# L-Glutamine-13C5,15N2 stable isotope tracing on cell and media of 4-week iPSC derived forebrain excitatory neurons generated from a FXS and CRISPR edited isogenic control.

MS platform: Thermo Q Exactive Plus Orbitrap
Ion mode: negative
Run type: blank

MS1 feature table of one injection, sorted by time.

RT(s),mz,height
719,135.030,2.1e5
719,117.020,2.1e5
719,140.965,1.3e5
719,241.084,1.3e5
719,188.939,7.0e4
719,158.054,6.3e4
719,227.105,6.2e4
719,194.056,5.9e4
719,248.079,5.7e4
719,108.032,5.2e4
719,249.090,5.1e4
720,228.932,1.7e5
720,132.039,6.5e4
720,244.906,6.2e4
720,132.983,6.0e4
720,204.913,6.0e4
722,74.992,2.4e5
724,117.020,1.9e5
724,123.030,9.2e4
724,115.014,8.8e4
724,84.027,7.0e4
724,180.041,6.8e4
724,259.095,6.7e4
724,152.082,6.4e4
724,182.056,6.2e4
724,226.109,6.0e4
724,229.073,6.0e4
724,231.100,5.6e4
724,197.057,5.3e4
724,235.083,5.2e4
724,106.036,5.2e4
724,127.014,5.0e4
724,123.066,5.0e4
726,101.034,6.0e4
726,127.075,5.4e4
727,170.942,7.3e4
727,178.933,5.9e4
729,135.030,1.0e5
730,186.067,5.0e4
732,141.102,6.3e4
733,185.111,5.0e4
733,271.127,6.9e4
735,249.145,3.8e5
735,159.113,3.1e5
735,211.106,2.7e5
735,333.129,6.8e4
735,127.039,5.6e4
736,171.113,1.2e5
736,289.126,1.1e5
736,507.285,6.2e4
736,250.948,5.1e4
737,285.123,1.6e5
737,287.120,6.1e4
737,157.097,6.0e4
739,90.026,8.5e4
739,82.945,5.9e4
740,135.030,1.4e5
740,115.029,8.5e4
740,183.113,7.7e4
740,84.019,6.4e4
740,218.104,6.2e4
740,186.067,5.9e4
745,209.009,1.1e5
745,135.030,7.8e4
745,149.071,6.2e4
745,140.071,5.9e4
745,185.111,5.4e4
745,127.075,5.1e4
746,395.251,4.8e5
746,165.018,8.5e4
746,106.048,5.4e4
748,170.081,6.4e4
749,152.072,1.9e5
749,321.167,1.5e5
749,135.030,1.2e5
749,145.090,1.0e5
749,236.105,9.1e4
749,223.073,9.1e4
749,93.044,8.6e4
749,201.089,7.6e4
749,132.039,6.8e4
749,178.072,6.7e4
749,145.040,5.8e4
749,474.195,5.5e4
749,227.104,5.4e4
749,278.116,5.4e4
749,122.043,5.4e4
749,162.893,5.3e4
749,231.100,5.2e4
749,174.041,5.1e4
750,203.088,2.6e5
750,219.066,9.3e4
750,115.058,9.3e4
750,172.070,8.0e4
750,197.083,7.8e4
750,245.079,6.1e4
750,198.954,6.0e4
750,96.984,5.9e4
750,158.054,5.5e4
750,459.143,5.4e4
751,411.169,7.5e4
752,237.124,4.5e5
752,291.055,2.0e5
752,353.178,1.4e5
752,221.154,1.3e5
752,419.150,1.0e5
752,109.076,5.6e4
752,126.904,5.4e4
752,158.060,5.2e4
752,307.029,5.0e4
753,411.199,1.6e5
753,325.162,1.6e5
753,195.905,1.5e5
753,117.927,1.5e5
753,151.117,1.5e5
753,251.063,1.0e5
753,114.933,8.2e4
753,99.924,6.1e4
753,155.065,5.8e4
753,192.911,5.2e4
755,243.081,1.8e5
755,331.184,1.7e5
755,272.883,1.1e5
755,265.057,1.1e5
755,371.176,1.0e5
755,100.932,5.9e4
756,162.066,5.2e5
756,149.046,4.6e5
756,187.062,4.4e5
756,202.073,4.2e5
756,177.077,3.9e5
756,119.024,3.8e5
756,146.035,3.7e5
756,116.024,3.5e5
756,190.073,2.8e5
756,173.082,2.8e5
756,166.061,2.7e5
756,152.046,2.7e5
756,138.030,2.5e5
756,96.008,2.5e5
756,228.089,2.4e5
756,191.057,2.3e5
756,123.019,2.2e5
756,117.019,2.2e5
756,174.066,2.2e5
756,188.057,2.1e5
756,225.089,2.0e5
756,135.030,2.0e5
756,134.071,1.9e5
756,133.059,1.7e5
756,199.062,1.7e5
756,135.019,1.7e5
756,203.057,1.6e5
756,176.046,1.6e5
756,212.094,1.5e5
756,165.077,1.5e5
756,98.035,1.5e5
756,177.041,1.4e5
756,176.057,1.3e5
756,244.084,1.3e5
756,230.104,1.3e5
756,217.073,1.3e5
756,151.061,1.3e5
756,185.046,1.2e5
756,141.029,1.1e5
756,180.077,1.1e5
756,207.088,1.1e5
756,219.088,1.1e5
756,84.019,1.1e5
756,117.045,1.1e5
756,182.046,1.0e5
756,170.046,1.0e5
756,115.014,1.0e5
756,215.093,9.5e4
756,230.068,9.5e4
756,188.093,9.4e4
756,190.061,8.7e4
756,212.057,8.5e4
756,246.100,8.4e4
756,164.057,8.4e4
756,146.046,7.9e4
756,144.019,7.2e4
756,187.073,7.0e4
756,215.057,7.0e4
756,168.040,6.8e4
756,273.111,6.8e4
756,242.068,6.5e4
756,218.104,6.4e4
756,168.077,6.4e4
756,256.084,6.4e4
756,167.045,6.1e4
756,206.068,6.0e4
756,127.014,5.9e4
756,249.089,5.9e4
756,149.071,5.7e4
756,129.029,5.7e4
756,194.056,5.6e4
756,190.081,5.5e4
756,254.105,5.5e4
756,239.068,5.4e4
756,222.078,5.3e4
756,104.034,5.3e4
756,199.098,5.2e4
756,238.073,5.1e4
756,232.084,1.2e5
756,234.099,6.1e4
758,125.034,3.9e5
758,173.046,3.8e5
758,94.003,3.1e5
758,150.030,2.8e5
758,178.061,2.3e5
758,158.046,2.3e5
758,151.050,2.2e5
758,147.030,1.9e5
758,160.062,1.7e5
758,132.019,1.6e5
758,142.040,1.4e5
758,314.190,1.3e5
758,162.030,1.2e5
758,104.024,1.2e5
758,226.073,1.2e5
758,176.082,1.2e5
758,243.100,1.1e5
758,76.003,1.1e5
758,189.041,1.1e5
758,79.029,1.0e5
758,153.030,1.0e5
758,97.003,9.3e4
758,123.030,9.3e4
758,218.068,9.3e4
758,155.045,9.1e4
758,72.992,8.9e4
758,137.071,8.1e4
758,126.018,7.9e4
758,227.068,7.3e4
758,178.073,7.2e4
758,259.095,7.1e4
758,112.003,7.1e4
758,320.063,6.5e4
758,108.032,6.3e4
758,180.041,6.1e4
758,221.067,5.6e4
758,231.100,5.3e4
758,285.111,5.3e4
758,235.084,5.2e4
758,259.059,5.2e4
758,248.079,5.0e4
759,191.019,1.5e5
759,140.071,5.9e4
761,105.018,7.0e4
761,357.027,5.5e4
762,126.055,3.7e5
762,230.075,8.7e4
762,139.974,5.4e4
763,126.904,5.8e4
765,283.074,7.7e4
765,145.086,6.5e4
766,228.932,7.9e4
768,131.035,3.6e5
768,164.115,8.8e4
768,151.039,7.4e4
768,165.018,6.6e4
768,104.024,5.9e4
768,188.939,5.8e4
768,151.075,5.5e4
769,180.957,1.1e5
769,140.965,8.1e4
774,127.075,6.1e4
774,156.943,6.1e4
775,131.035,4.2e5
775,136.050,4.2e5
775,117.020,6.5e4
775,341.192,2.8e5
779,115.014,8.4e4
779,413.162,7.5e4
781,173.095,8.2e4
781,316.115,7.9e4
781,196.089,7.3e4
781,293.063,7.0e4
781,103.034,6.3e4
781,404.105,5.8e4
781,139.014,5.6e4
781,257.079,5.2e4
782,370.202,2.6e5
782,565.294,1.9e5
782,179.124,1.7e5
782,229.062,7.3e4
782,97.003,6.5e4
782,180.041,6.0e4
782,158.054,5.8e4
782,217.119,5.0e4
782,369.187,8.7e4
784,347.216,3.6e5
784,521.328,3.4e5
784,258.082,1.6e5
784,239.105,1.0e5
784,195.050,1.0e5
784,192.077,9.5e4
784,163.050,8.9e4
784,126.030,8.4e4
784,182.056,8.3e4
784,146.046,7.6e4
784,186.067,7.3e4
784,221.068,7.1e4
784,341.109,6.5e4
784,132.039,6.2e4
784,164.065,5.9e4
784,587.276,5.8e4
784,196.072,5.6e4
784,239.068,5.6e4
784,167.045,5.5e4
784,238.073,5.3e4
784,106.036,5.0e4
785,156.077,3.3e5
785,391.180,2.4e5
785,174.101,2.1e5
785,308.155,1.0e5
785,170.046,7.4e4
785,543.296,6.6e4
785,90.026,6.5e4
785,241.092,5.6e4
785,201.089,5.5e4
785,384.193,7.7e4
787,178.059,4.2e5
787,173.110,1.1e5
787,391.168,1.0e5
787,211.060,9.6e4
787,385.173,7.6e4
787,695.440,7.4e4
787,159.102,6.0e4
788,235.079,3.2e5
788,515.221,9.3e4
789,213.084,2.0e5
789,253.077,1.7e5
789,158.060,6.3e4
789,140.071,6.0e4
791,230.104,1.5e5
791,229.084,1.3e5
791,226.073,1.3e5
791,115.029,1.1e5
791,220.084,1.0e5
791,212.057,9.9e4
791,170.046,9.6e4
791,267.100,9.2e4
791,144.019,9.0e4
791,253.084,8.5e4
791,218.104,8.3e4
791,194.056,8.2e4
791,215.057,7.9e4
791,132.039,7.8e4
791,223.073,7.8e4
791,158.054,7.6e4
791,162.055,7.4e4
791,137.071,7.2e4
791,227.105,7.0e4
791,165.066,7.0e4
791,197.057,6.9e4
791,172.070,6.9e4
791,248.079,6.7e4
791,174.041,6.6e4
791,181.051,6.5e4
791,252.100,6.5e4
791,227.068,6.5e4
791,257.079,6.4e4
791,258.100,6.4e4
791,82.945,6.3e4
791,168.077,6.3e4
791,187.073,6.3e4
791,121.059,6.2e4
791,135.038,6.1e4
791,206.068,6.0e4
791,234.099,6.0e4
791,215.068,6.0e4
791,281.116,5.9e4
791,227.093,5.4e4
791,273.111,5.2e4
791,269.079,5.2e4
791,264.100,5.0e4
792,217.084,6.5e4
792,149.071,5.7e4
792,141.018,5.6e4
794,117.019,2.3e5
794,301.051,1.5e5
794,76.003,1.4e5
794,182.046,1.2e5
794,84.019,8.8e4
794,182.056,8.0e4
794,126.019,7.3e4
794,123.038,6.2e4
794,165.018,6.0e4
794,106.043,5.5e4
794,236.094,5.2e4
794,285.111,5.1e4
794,229.073,5.1e4
795,84.027,6.2e4
797,251.053,6.1e4
797,108.032,5.8e4
798,195.905,1.4e5
798,208.097,6.5e4
798,127.039,6.4e4
